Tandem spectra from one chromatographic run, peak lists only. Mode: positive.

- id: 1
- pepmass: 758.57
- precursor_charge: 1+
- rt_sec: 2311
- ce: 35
#m/z, Height
715.38, 100.0
617.53, 56.1
547.21, 29.5
494.40, 24.6
575.47, 21.1
480.30, 17.5
476.22, 17.1
642.38, 14.0
502.43, 13.9
599.19, 11.2
618.20, 10.8
600.87, 10.2
639.13, 10.0
325.03, 8.8
667.09, 8.6
426.88, 8.0
573.53, 7.7
740.36, 7.2
245.37, 6.6
290.40, 6.5
689.31, 6.2
592.93, 5.8
403.24, 5.6
503.29, 5.2
595.22, 5.2
522.11, 5.1
452.88, 4.8
596.30, 4.6

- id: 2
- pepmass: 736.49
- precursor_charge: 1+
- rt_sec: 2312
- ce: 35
#m/z, Height
595.36, 100.0

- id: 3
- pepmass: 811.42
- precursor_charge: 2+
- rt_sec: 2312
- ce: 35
#m/z, Height
736.77, 100.0
680.32, 73.2
788.54, 29.8
737.45, 29.1
1165.56, 18.3
666.21, 14.9
722.75, 11.8
1222.57, 11.5
793.56, 11.2
728.07, 9.9
1164.67, 9.5
1066.44, 8.5
1166.55, 7.7
723.48, 5.9
681.39, 4.5
1065.44, 4.3
1221.59, 4.2
1067.61, 3.4
666.90, 3.4
1223.62, 3.3
794.34, 3.2

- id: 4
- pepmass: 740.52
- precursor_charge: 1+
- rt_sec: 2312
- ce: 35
#m/z, Height
599.39, 100.0

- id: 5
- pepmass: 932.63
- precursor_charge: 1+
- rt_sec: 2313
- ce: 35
#m/z, Height
754.00, 100.0
913.90, 58.5
886.34, 53.7
576.53, 50.5
864.20, 47.6
654.03, 46.9
842.16, 45.4
873.28, 33.5
351.63, 32.6
875.94, 31.2
348.68, 29.7
655.24, 27.4
491.38, 23.2
890.16, 21.1
868.46, 16.3
523.35, 10.9

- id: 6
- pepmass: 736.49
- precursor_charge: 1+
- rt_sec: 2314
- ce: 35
#m/z, Height
595.32, 100.0

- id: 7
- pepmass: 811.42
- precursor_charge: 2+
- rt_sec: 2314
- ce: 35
#m/z, Height
736.68, 100.0
680.26, 57.6
737.43, 19.8
788.39, 19.0
1165.54, 17.2
722.74, 12.2
666.08, 11.6
1164.50, 9.6
1222.51, 7.0
1066.44, 6.6
793.20, 5.9
1221.56, 5.6
1065.47, 5.2
666.89, 4.5
794.01, 4.3
723.41, 4.3
1166.56, 4.2
995.49, 3.9
727.75, 3.8

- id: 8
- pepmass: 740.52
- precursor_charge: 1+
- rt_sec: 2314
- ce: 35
#m/z, Height
599.51, 100.0
598.90, 5.0

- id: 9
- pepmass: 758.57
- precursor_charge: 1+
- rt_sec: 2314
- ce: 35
#m/z, Height
715.33, 100.0
617.19, 36.4
504.50, 24.6
476.09, 17.2
522.35, 15.9
595.09, 15.5
281.16, 12.1
736.17, 11.8
472.73, 11.4
741.67, 11.0
739.85, 10.2
437.15, 10.0
494.38, 9.3
554.45, 7.7
711.83, 6.6
714.18, 6.1
587.33, 5.8
697.18, 4.3
597.29, 3.8
611.64, 3.8
599.76, 3.6

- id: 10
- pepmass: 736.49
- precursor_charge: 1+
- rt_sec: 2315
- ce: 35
#m/z, Height
595.36, 100.0

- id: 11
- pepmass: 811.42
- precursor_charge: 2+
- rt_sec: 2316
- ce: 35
#m/z, Height
736.76, 100.0
680.16, 44.8
737.37, 25.0
788.45, 22.3
1165.50, 15.9
666.18, 14.2
680.89, 14.1
722.75, 12.0
1222.53, 7.9
1164.54, 6.8
727.86, 6.2
667.03, 5.8
1065.47, 5.5
793.15, 5.4
1066.46, 5.4
793.80, 4.5
1166.52, 4.1
738.03, 4.0
723.48, 3.3
994.32, 3.1

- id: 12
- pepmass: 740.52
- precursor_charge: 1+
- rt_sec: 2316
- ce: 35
#m/z, Height
599.38, 100.0

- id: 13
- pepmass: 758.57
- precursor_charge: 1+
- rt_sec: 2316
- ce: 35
#m/z, Height
715.23, 100.0
617.56, 50.4
504.36, 33.7
522.36, 13.1
476.53, 12.8
596.49, 11.3
595.62, 10.6
616.21, 9.0
637.41, 8.6
457.50, 7.8
600.17, 7.3
601.07, 7.2
281.12, 6.8
740.22, 6.6
699.37, 6.5
506.42, 5.4
563.91, 5.3
575.65, 4.7
353.50, 3.8
454.35, 3.7
686.59, 3.6
734.32, 3.3
232.14, 3.2

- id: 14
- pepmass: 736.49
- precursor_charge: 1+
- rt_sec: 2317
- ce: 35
#m/z, Height
595.38, 100.0

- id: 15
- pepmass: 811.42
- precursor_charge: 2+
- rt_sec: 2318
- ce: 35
#m/z, Height
736.71, 100.0
680.17, 48.3
737.40, 36.8
788.30, 16.7
1165.47, 13.9
666.19, 13.6
680.89, 13.2
722.72, 12.4
1164.44, 9.6
1222.55, 7.3
1166.53, 7.0
1066.39, 6.8
793.85, 6.8
723.34, 6.6
666.91, 5.4
788.96, 5.3
793.16, 4.1
727.69, 3.9
995.45, 3.9
728.59, 3.8
801.71, 3.8
1065.39, 3.5
994.43, 3.0

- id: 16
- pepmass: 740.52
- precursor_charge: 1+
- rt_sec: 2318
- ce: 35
#m/z, Height
599.55, 100.0
598.95, 10.3

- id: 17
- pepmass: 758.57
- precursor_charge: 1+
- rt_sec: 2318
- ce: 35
#m/z, Height
715.30, 100.0
617.55, 42.0
675.30, 15.0
504.30, 13.9
476.25, 11.8
600.57, 8.0
262.45, 7.6
575.35, 7.1
716.59, 6.6
498.20, 6.2
712.12, 5.9
637.23, 5.9
702.46, 5.7
599.60, 5.4
423.63, 5.4
596.29, 5.2
706.87, 4.4
522.37, 4.1
740.45, 4.0
595.02, 4.0
661.38, 3.5
386.10, 3.4
628.41, 3.2
701.28, 3.1

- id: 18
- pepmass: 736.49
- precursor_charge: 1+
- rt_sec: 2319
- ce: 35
#m/z, Height
595.35, 100.0

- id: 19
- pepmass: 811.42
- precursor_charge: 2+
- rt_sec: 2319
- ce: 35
#m/z, Height
736.88, 100.0
680.18, 40.1
1165.49, 16.5
680.89, 15.9
788.31, 14.8
722.70, 13.2
666.28, 10.6
793.62, 10.6
1164.49, 8.0
1222.56, 6.9
788.97, 5.6
1066.41, 5.3
728.23, 5.2
1166.55, 5.1
666.93, 4.4
723.58, 4.1
995.42, 3.7
1065.42, 3.6
994.35, 3.2
1223.67, 3.1
737.95, 3.1

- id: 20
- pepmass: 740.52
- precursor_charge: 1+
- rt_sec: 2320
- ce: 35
#m/z, Height
599.41, 100.0

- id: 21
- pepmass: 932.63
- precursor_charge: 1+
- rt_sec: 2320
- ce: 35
#m/z, Height
654.26, 100.0
900.89, 79.1
331.40, 73.8
859.67, 72.5
560.37, 33.6
915.02, 30.2

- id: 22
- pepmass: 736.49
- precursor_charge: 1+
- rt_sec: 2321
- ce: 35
#m/z, Height
595.37, 100.0

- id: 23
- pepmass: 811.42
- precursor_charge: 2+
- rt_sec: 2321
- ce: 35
#m/z, Height
736.72, 100.0
680.23, 63.5
737.38, 36.7
722.97, 23.8
788.46, 21.0
666.44, 17.5
1165.52, 17.1
680.97, 15.7
1164.66, 10.5
1066.52, 8.4
1222.59, 7.7
794.17, 7.6
793.31, 7.5
1166.66, 5.4
728.41, 4.8
1221.67, 4.3
995.38, 4.2
1065.48, 4.0
665.77, 4.0

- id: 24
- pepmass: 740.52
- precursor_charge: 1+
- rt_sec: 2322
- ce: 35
#m/z, Height
599.46, 100.0

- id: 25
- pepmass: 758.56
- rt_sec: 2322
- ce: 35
#m/z, Height
715.32, 100.0
617.48, 95.3
616.85, 36.4
612.20, 24.3
281.22, 23.9
712.62, 15.9
595.25, 15.8
635.53, 15.2
677.12, 15.1
501.21, 14.0
274.88, 12.0
453.27, 11.6
734.14, 11.4
494.52, 10.7
325.01, 10.3
623.66, 9.4
522.45, 9.3
702.91, 8.0
576.27, 7.3
507.58, 7.0
238.01, 6.9
575.46, 6.7
289.67, 6.2
437.28, 6.1
341.59, 5.8
657.36, 5.3
514.99, 5.2
476.54, 4.7

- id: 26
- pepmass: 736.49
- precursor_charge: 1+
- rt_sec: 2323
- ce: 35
#m/z, Height
595.34, 100.0

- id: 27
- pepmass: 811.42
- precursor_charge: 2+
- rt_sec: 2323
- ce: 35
#m/z, Height
737.04, 100.0
680.39, 62.5
1165.49, 17.1
788.28, 16.8
736.37, 16.1
722.76, 14.4
666.26, 9.9
793.68, 9.1
1066.57, 7.3
1222.51, 7.3
1164.47, 6.8
788.97, 5.8
1065.48, 5.0
723.48, 4.6
1166.57, 4.4
727.77, 4.2
667.06, 3.8
1221.64, 3.6
308.18, 3.4
681.47, 3.3

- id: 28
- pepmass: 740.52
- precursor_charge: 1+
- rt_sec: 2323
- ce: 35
#m/z, Height
599.37, 100.0

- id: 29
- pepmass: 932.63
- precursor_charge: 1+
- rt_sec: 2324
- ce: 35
#m/z, Height
491.33, 100.0
873.30, 70.3
886.19, 59.2
681.18, 56.6
417.07, 55.5
682.67, 49.1
875.35, 43.3
520.21, 39.6
405.16, 32.3
791.18, 24.9
826.40, 21.6
561.09, 21.3

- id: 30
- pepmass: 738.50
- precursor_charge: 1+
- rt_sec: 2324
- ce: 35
#m/z, Height
597.25, 100.0
595.41, 7.2

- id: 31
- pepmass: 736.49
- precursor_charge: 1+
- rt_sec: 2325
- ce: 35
#m/z, Height
595.32, 100.0

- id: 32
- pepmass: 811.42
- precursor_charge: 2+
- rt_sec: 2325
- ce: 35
#m/z, Height
736.98, 100.0
680.58, 52.3
736.37, 25.2
679.93, 24.7
1165.50, 19.8
788.25, 18.6
666.18, 14.7
723.23, 14.1
1222.52, 10.2
1164.48, 8.6
793.66, 7.2
728.43, 7.0
1066.47, 6.8
788.96, 6.8
1166.54, 5.7
722.54, 5.6
727.68, 4.2
1065.33, 4.0
995.54, 3.9
1221.60, 3.6
794.49, 3.3

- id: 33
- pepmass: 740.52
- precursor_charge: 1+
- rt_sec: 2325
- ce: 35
#m/z, Height
599.38, 100.0

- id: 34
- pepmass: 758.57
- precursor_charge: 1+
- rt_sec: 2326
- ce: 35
#m/z, Height
715.26, 100.0
617.47, 69.4
504.39, 36.7
740.40, 23.8
616.76, 21.8
619.32, 18.8
494.26, 16.7
575.39, 14.8
522.47, 14.2
586.35, 12.8
281.09, 10.0
596.11, 9.9
659.46, 8.7
726.32, 8.3
536.98, 7.9
578.18, 7.7
669.26, 7.5
535.21, 7.4
546.24, 7.1
665.21, 7.0
596.76, 6.9
236.31, 6.6
314.40, 6.3
732.53, 6.1
646.17, 5.9
677.32, 5.7
609.39, 5.7
547.13, 5.2

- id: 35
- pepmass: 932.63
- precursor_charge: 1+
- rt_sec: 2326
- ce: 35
#m/z, Height
810.97, 100.0
900.55, 98.7
886.80, 96.9
653.46, 55.2
548.34, 50.3
820.51, 49.3
904.36, 47.6
493.15, 37.4
799.66, 35.7
649.67, 14.6
512.00, 11.9
914.38, 10.6

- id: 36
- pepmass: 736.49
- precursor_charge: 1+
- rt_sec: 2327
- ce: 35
#m/z, Height
595.31, 100.0

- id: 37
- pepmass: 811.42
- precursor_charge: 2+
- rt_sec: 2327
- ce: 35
#m/z, Height
736.77, 100.0
680.21, 50.6
737.55, 32.5
788.39, 16.7
1165.47, 15.0
722.82, 12.6
681.03, 11.9
1164.54, 10.0
793.72, 9.0
666.35, 8.9
1066.39, 8.0
728.05, 7.4
1222.56, 7.3
1166.48, 5.8
665.74, 5.2
723.69, 4.1
1065.39, 3.9
666.99, 3.2

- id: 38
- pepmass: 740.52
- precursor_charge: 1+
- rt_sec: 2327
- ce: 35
#m/z, Height
599.36, 100.0

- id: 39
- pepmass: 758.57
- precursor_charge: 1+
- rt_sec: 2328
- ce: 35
#m/z, Height
715.21, 100.0
617.39, 37.8
596.11, 12.1
642.17, 11.8
494.06, 10.2
546.15, 9.2
676.92, 9.1
497.13, 8.9
740.75, 8.3
635.23, 8.0
575.08, 7.9
406.38, 7.6
453.18, 7.1
473.38, 6.8
571.70, 6.4
509.27, 5.8
476.30, 5.5
340.56, 5.4
599.60, 5.4
595.18, 5.3
545.37, 5.0
639.37, 5.0
502.16, 4.1
281.24, 3.9
739.39, 3.2

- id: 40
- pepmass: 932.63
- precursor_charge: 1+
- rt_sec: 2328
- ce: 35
#m/z, Height
752.44, 100.0
654.18, 42.5
648.36, 41.2
771.44, 11.4
671.25, 10.4

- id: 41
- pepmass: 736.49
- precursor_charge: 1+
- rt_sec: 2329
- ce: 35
#m/z, Height
595.34, 100.0

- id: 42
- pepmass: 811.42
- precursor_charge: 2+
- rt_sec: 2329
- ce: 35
#m/z, Height
737.03, 100.0
680.18, 61.4
736.43, 33.6
788.48, 22.1
1165.49, 19.9
680.92, 18.4
666.14, 13.2
1066.43, 11.0
722.69, 10.8
1164.54, 10.1
793.52, 8.9
1222.57, 8.9
1065.38, 6.6
1166.53, 6.3
737.96, 5.5
666.86, 5.1
723.42, 4.9
728.63, 4.2
995.32, 4.0

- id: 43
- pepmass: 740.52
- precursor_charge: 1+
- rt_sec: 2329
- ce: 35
#m/z, Height
599.43, 100.0

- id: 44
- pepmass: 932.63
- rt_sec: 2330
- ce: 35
#m/z, Height
653.40, 100.0
847.01, 90.4
654.38, 79.3
756.25, 77.5
646.23, 40.6
904.63, 37.5
842.41, 36.5
582.67, 25.9
672.21, 23.3
573.37, 19.4
313.40, 18.5
915.51, 16.7

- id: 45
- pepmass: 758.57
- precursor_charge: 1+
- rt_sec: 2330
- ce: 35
#m/z, Height
715.22, 100.0
617.42, 69.5
476.33, 48.3
504.48, 47.4
596.48, 40.5
585.77, 26.1
437.31, 17.7
601.64, 14.8
595.46, 14.0
406.14, 13.4
390.91, 13.3
522.60, 13.0
575.65, 12.8
511.52, 11.8
600.74, 9.7
598.44, 9.7
327.25, 9.2
337.23, 9.1
691.18, 9.1
502.88, 9.1
313.50, 8.0
637.28, 7.8
345.30, 7.7
494.30, 6.9
605.21, 6.6
335.40, 6.3
740.33, 5.8
618.36, 5.3

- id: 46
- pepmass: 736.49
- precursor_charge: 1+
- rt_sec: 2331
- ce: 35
#m/z, Height
595.45, 100.0

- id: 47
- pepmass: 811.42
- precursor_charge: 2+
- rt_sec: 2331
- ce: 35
#m/z, Height
736.87, 100.0
680.22, 44.0
788.52, 15.5
1165.49, 12.4
681.04, 11.4
666.18, 10.8
722.75, 8.3
1164.55, 7.9
1222.45, 7.0
1066.38, 5.9
794.03, 5.7
1166.46, 5.7
728.01, 5.4
723.44, 5.3
793.34, 4.6
1065.37, 4.5
1221.49, 3.6
1223.49, 3.4
666.88, 3.3
995.48, 3.3
737.92, 3.3

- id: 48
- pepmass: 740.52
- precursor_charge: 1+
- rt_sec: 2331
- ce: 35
#m/z, Height
599.38, 100.0

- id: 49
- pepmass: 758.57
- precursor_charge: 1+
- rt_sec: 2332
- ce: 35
#m/z, Height
715.34, 100.0
617.30, 77.3
504.38, 46.0
476.27, 21.4
522.47, 19.4
726.07, 16.3
453.68, 15.1
313.12, 14.1
730.34, 12.8
739.85, 11.5
619.96, 9.4
599.31, 8.2
352.58, 6.8
597.53, 6.7
322.40, 6.6
400.30, 6.1
370.69, 5.8
320.64, 5.2
740.58, 4.9
589.71, 4.9
494.31, 4.2
536.08, 4.1
635.88, 3.9
455.16, 3.8
406.04, 3.4
596.61, 3.1

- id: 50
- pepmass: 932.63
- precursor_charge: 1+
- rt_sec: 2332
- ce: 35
#m/z, Height
560.42, 100.0
904.64, 94.6
622.47, 34.1

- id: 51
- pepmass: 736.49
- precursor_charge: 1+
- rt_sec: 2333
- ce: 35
#m/z, Height
595.36, 100.0

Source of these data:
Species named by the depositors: Spinacia oleracea
MS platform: LTQ-FT (Thermo Fisher Scientific)
This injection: tissue: leaf; organism: Spinacia oleracea; cultivar: Kanaji
Project: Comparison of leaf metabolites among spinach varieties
